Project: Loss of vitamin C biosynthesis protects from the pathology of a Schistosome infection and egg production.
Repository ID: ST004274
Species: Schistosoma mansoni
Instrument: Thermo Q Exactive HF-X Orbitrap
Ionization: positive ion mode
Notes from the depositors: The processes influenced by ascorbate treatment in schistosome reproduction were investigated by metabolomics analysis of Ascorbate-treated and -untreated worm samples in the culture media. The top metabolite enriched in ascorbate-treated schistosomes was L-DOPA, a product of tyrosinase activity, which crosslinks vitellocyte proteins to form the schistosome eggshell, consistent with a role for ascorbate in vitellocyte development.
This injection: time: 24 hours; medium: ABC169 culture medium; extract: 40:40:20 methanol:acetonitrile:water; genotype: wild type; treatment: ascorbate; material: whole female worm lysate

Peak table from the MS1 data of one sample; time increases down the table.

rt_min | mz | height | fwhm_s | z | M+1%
5.87 | 662.272 | 2.9e5 | 10 | - | -
5.87 | 834.598 | 2.8e5 | 14 | - | -
5.89 | 118.084 | 2.0e6 | 9 | - | -
5.89 | 146.117 | 1.1e6 | 11 | - | -
5.89 | 214.090 | 1.0e6 | 14 | - | -
5.89 | 362.084 | 4.7e5 | 10 | - | -
5.89 | 194.084 | 3.3e5 | 12 | - | -
5.89 | 806.566 | 3.2e5 | 15 | 1 | 52
5.89 | 446.120 | 1.5e5 | 8 | - | -
5.90 | 250.050 | 1.9e6 | 11 | 1 | 14
5.90 | 122.081 | 1.7e6 | 12 | - | -
5.90 | 234.076 | 1.2e6 | 19 | - | -
5.90 | 171.112 | 8.6e5 | 19 | - | -
5.90 | 130.086 | 7.2e5 | 20 | - | -
5.90 | 267.119 | 6.3e5 | 6 | - | -
5.90 | 711.067 | 4.6e5 | 8 | - | -
5.90 | 783.570 | 3.5e5 | 19 | - | -
5.90 | 90.091 | 2.7e5 | 26 | - | -
5.90 | 761.586 | 2.6e5 | 10 | - | -
5.90 | 709.070 | 2.5e5 | 7 | - | -
5.90 | 809.585 | 1.9e5 | 7 | - | -
5.90 | 838.629 | 1.8e5 | 10 | - | -
5.90 | 837.618 | 1.4e5 | 9 | - | -
5.92 | 112.087 | 6.3e5 | 37 | - | -
5.92 | 190.012 | 5.2e5 | 10 | - | -
5.92 | 713.064 | 4.7e5 | 9 | - | -
5.92 | 356.164 | 3.0e5 | 9 | - | -
5.92 | 86.060 | 2.9e5 | 15 | - | -
5.92 | 76.039 | 1.8e5 | 8 | - | -
5.92 | 494.157 | 1.6e5 | 6 | - | -
5.94 | 327.157 | 1.8e6 | 9 | - | -
5.94 | 211.104 | 4.2e5 | 14 | - | -
5.94 | 715.061 | 3.3e5 | 10 | - | -
5.94 | 194.117 | 1.9e5 | 11 | - | -
5.96 | 782.568 | 8.5e5 | 20 | - | -
5.96 | 808.581 | 3.8e5 | 19 | - | -
5.96 | 322.186 | 3.8e5 | 12 | - | -
5.96 | 463.145 | 1.8e5 | 12 | - | -
5.98 | 786.598 | 3.6e5 | 15 | - | -
5.98 | 402.178 | 2.4e5 | 12 | - | -
6.00 | 231.133 | 1.2e6 | 8 | - | -
6.00 | 760.582 | 5.7e5 | 17 | - | -
6.00 | 159.112 | 2.8e5 | 24 | - | -
6.00 | 259.113 | 2.3e5 | 15 | - | -
6.02 | 99.055 | 4.1e5 | 37 | - | -
6.06 | 129.102 | 1.2e6 | 15 | - | -
6.06 | 124.087 | 4.7e5 | 25 | - | -
6.07 | 160.034 | 1.2e6 | 16 | - | -
6.07 | 114.091 | 8.6e5 | 14 | - | -
6.09 | 149.023 | 3.2e5 | 19 | - | -
6.11 | 115.742 | 1.7e6 | 20 | - | -
6.11 | 98.060 | 7.1e5 | 22 | - | -
6.13 | 353.115 | 2.0e6 | 11 | - | -
6.13 | 247.166 | 3.6e5 | 24 | - | -
6.17 | 288.202 | 1.2e6 | 14 | - | -
6.17 | 810.598 | 7.7e5 | 44 | - | -
6.17 | 126.055 | 6.4e5 | 18 | - | -
6.17 | 309.126 | 5.4e5 | 14 | - | -
6.17 | 322.054 | 3.7e5 | 10 | - | -
6.19 | 115.046 | 7.0e5 | 19 | - | -
6.21 | 306.080 | 6.1e5 | 8 | - | -
6.23 | 284.098 | 9.1e5 | 10 | - | -
6.23 | 117.109 | 6.5e5 | 19 | - | -
6.23 | 300.469 | 5.6e5 | 25 | - | -
6.23 | 118.082 | 4.2e5 | 5 | - | -
6.23 | 77.864 | 4.2e5 | 24 | - | -
6.23 | 82.065 | 3.3e5 | 11 | - | -
6.24 | 152.056 | 1.3e6 | 11 | - | -
6.24 | 71.062 | 4.9e5 | 9 | - | -
6.26 | 80.049 | 1.3e6 | 15 | - | -
6.26 | 118.062 | 1.0e6 | 16 | - | -
6.26 | 138.052 | 7.7e5 | 16 | - | -
6.26 | 384.143 | 5.7e5 | 17 | - | -
6.26 | 77.807 | 3.5e5 | 28 | - | -
6.26 | 89.503 | 3.1e5 | 15 | - | -
6.28 | 160.034 | 1.6e6 | 8 | - | -
6.28 | 115.727 | 6.3e5 | 19 | - | -
6.28 | 84.081 | 3.9e5 | 41 | - | -
6.28 | 77.818 | 3.7e5 | 24 | - | -
6.28 | 158.100 | 3.6e5 | 8 | - | -
6.30 | 368.165 | 1.5e6 | 11 | - | -
6.30 | 225.411 | 1.4e6 | 7 | - | -
6.30 | 118.089 | 1.1e6 | 23 | - | -
6.30 | 445.119 | 8.6e5 | 6 | - | -
6.30 | 118.110 | 6.9e5 | 7 | - | -
6.30 | 268.103 | 6.6e5 | 56 | - | -
6.30 | 117.098 | 6.3e5 | 5 | - | -
6.32 | 128.070 | 1.0e6 | 15 | - | -
6.32 | 114.091 | 7.7e5 | 25 | - | -
6.32 | 371.100 | 6.5e5 | 24 | - | -
6.32 | 300.472 | 4.8e5 | 20 | - | -
6.34 | 283.069 | 1.5e6 | 24 | - | -
6.34 | 114.055 | 1.3e6 | 22 | - | -
6.34 | 300.149 | 1.1e6 | 15 | - | -
6.34 | 260.196 | 7.0e5 | 11 | - | -
6.34 | 299.151 | 3.7e5 | 15 | - | -
6.36 | 239.098 | 1.3e6 | 10 | - | -
6.36 | 194.117 | 5.5e5 | 23 | - | -
6.38 | 199.180 | 1.5e6 | 9 | - | -
6.38 | 239.037 | 1.0e6 | 18 | - | -
6.38 | 184.169 | 8.7e5 | 7 | - | -
6.38 | 225.413 | 7.4e5 | 11 | - | -
6.40 | 559.122 | 5.3e5 | 9 | - | -
6.40 | 543.148 | 4.9e5 | 17 | - | -
6.41 | 477.203 | 1.8e6 | 12 | 1 | 20
6.41 | 282.119 | 1.3e6 | 9 | - | -
6.41 | 521.167 | 7.2e5 | 17 | - | -
6.41 | 240.103 | 6.2e5 | 5 | - | -
6.41 | 737.284 | 5.5e5 | 11 | - | -
6.41 | 185.164 | 5.0e5 | 6 | - | -
6.41 | 126.055 | 5.0e5 | 7 | - | -
6.41 | 537.140 | 4.8e5 | 10 | - | -
6.41 | 759.265 | 4.3e5 | 7 | - | -
6.41 | 84.064 | 1.6e5 | 7 | - | -
6.43 | 241.154 | 1.3e6 | 16 | - | -
6.43 | 247.166 | 3.6e5 | 9 | - | -
6.43 | 204.086 | 1.6e5 | 8 | - | -
6.45 | 515.158 | 1.1e6 | 8 | - | -
6.45 | 102.127 | 5.0e5 | 6 | - | -
6.45 | 194.129 | 2.3e5 | 6 | - | -
6.45 | 306.158 | 1.7e5 | 9 | - | -
6.45 | 77.863 | 1.2e5 | 8 | - | -
6.47 | 242.105 | 4.2e5 | 9 | - | -
6.47 | 284.072 | 2.3e5 | 8 | - | -
6.47 | 125.107 | 1.4e5 | 6 | - | -
6.47 | 161.133 | 1.4e5 | 6 | - | -
6.47 | 811.601 | 1.2e5 | 11 | - | -
6.49 | 90.091 | 1.4e6 | 8 | - | -
6.49 | 162.129 | 5.3e5 | 7 | - | -
6.49 | 119.120 | 4.0e5 | 7 | - | -
6.49 | 499.172 | 3.7e5 | 11 | - | -
6.49 | 318.078 | 2.4e5 | 8 | - | -
6.49 | 463.149 | 1.4e5 | 6 | - | -
6.51 | 200.164 | 1.8e6 | 6 | 1 | 8
6.51 | 299.043 | 1.4e6 | 22 | - | -
6.51 | 239.114 | 1.3e6 | 14 | - | -
6.51 | 115.123 | 5.8e5 | 6 | - | -
6.51 | 140.068 | 3.7e5 | 7 | - | -
6.51 | 123.116 | 3.4e5 | 10 | - | -
6.51 | 116.107 | 3.0e5 | 7 | - | -
6.51 | 117.102 | 9.8e4 | 10 | - | -
6.53 | 177.134 | 1.9e6 | 10 | - | -
6.53 | 229.154 | 4.4e5 | 8 | - | -
6.53 | 117.067 | 3.9e5 | 5 | - | -
6.53 | 120.081 | 3.3e5 | 6 | - | -
6.53 | 322.186 | 2.1e5 | 8 | - | -
6.53 | 302.101 | 2.0e5 | 9 | - | -
6.53 | 357.001 | 1.3e5 | 6 | - | -
6.53 | 130.122 | 8.8e4 | 9 | - | -
6.55 | 309.137 | 8.2e5 | 7 | - | -
6.55 | 188.074 | 7.0e5 | 5 | - | -
6.55 | 111.091 | 4.6e5 | 6 | - | -
6.55 | 178.143 | 2.4e5 | 6 | - | -
6.55 | 170.063 | 2.3e5 | 7 | - | -
6.55 | 101.107 | 2.3e5 | 6 | - | -
6.55 | 142.086 | 7.6e4 | 19 | - | -
6.57 | 170.128 | 1.8e6 | 5 | - | -
6.57 | 166.051 | 5.8e5 | 15 | 1 | 10
6.57 | 225.414 | 2.0e5 | 5 | - | -
6.57 | 295.102 | 1.5e5 | 7 | - | -
6.57 | 185.021 | 1.3e5 | 11 | - | -
6.57 | 102.034 | 1.1e5 | 11 | - | -
6.57 | 88.021 | 8.6e4 | 15 | - | -
6.57 | 145.097 | 6.2e4 | 8 | - | -
6.59 | 118.089 | 7.9e5 | 9 | - | -
6.59 | 183.063 | 1.9e5 | 9 | - | -
6.59 | 113.071 | 1.2e5 | 23 | - | -
6.59 | 136.940 | 1.2e5 | 8 | - | -
6.59 | 112.978 | 7.8e4 | 10 | - | -
6.59 | 369.121 | 7.6e4 | 10 | - | -
6.60 | 140.002 | 8.0e5 | 7 | - | -
6.60 | 102.091 | 2.6e5 | 30 | - | -
6.60 | 206.027 | 1.7e5 | 10 | - | -
6.60 | 78.956 | 1.6e5 | 13 | - | -
6.60 | 139.018 | 1.0e5 | 13 | - | -
6.60 | 107.049 | 7.5e4 | 8 | - | -
6.60 | 279.038 | 7.2e4 | 7 | - | -
6.60 | 302.030 | 6.7e4 | 8 | - | -
6.62 | 104.992 | 1.3e6 | 13 | - | -
6.62 | 204.995 | 8.4e5 | 15 | - | -
6.62 | 222.054 | 7.2e5 | 10 | - | -
6.62 | 97.076 | 5.9e5 | 10 | - | -
6.62 | 206.991 | 5.7e5 | 14 | - | -
6.62 | 154.005 | 3.5e5 | 8 | - | -
6.62 | 208.990 | 3.3e5 | 15 | - | -
6.62 | 120.966 | 1.8e5 | 8 | - | -
6.62 | 94.045 | 1.7e5 | 14 | - | -
6.62 | 128.953 | 1.4e5 | 7 | - | -
6.62 | 208.074 | 1.2e5 | 7 | - | -
6.62 | 263.060 | 1.1e5 | 11 | - | -
6.62 | 184.045 | 1.0e5 | 10 | - | -
6.62 | 246.206 | 9.9e4 | 18 | - | -
6.62 | 115.742 | 9.0e4 | 8 | - | -
6.62 | 241.049 | 8.6e4 | 14 | - | -
6.62 | 202.180 | 7.9e4 | 8 | - | -
6.62 | 127.123 | 7.0e4 | 16 | - | -
6.62 | 98.975 | 5.9e4 | 9 | - | -
6.62 | 262.977 | 5.5e4 | 5 | - | -
6.62 | 120.102 | 5.4e4 | 7 | - | -
6.62 | 163.968 | 4.8e4 | 15 | - | -
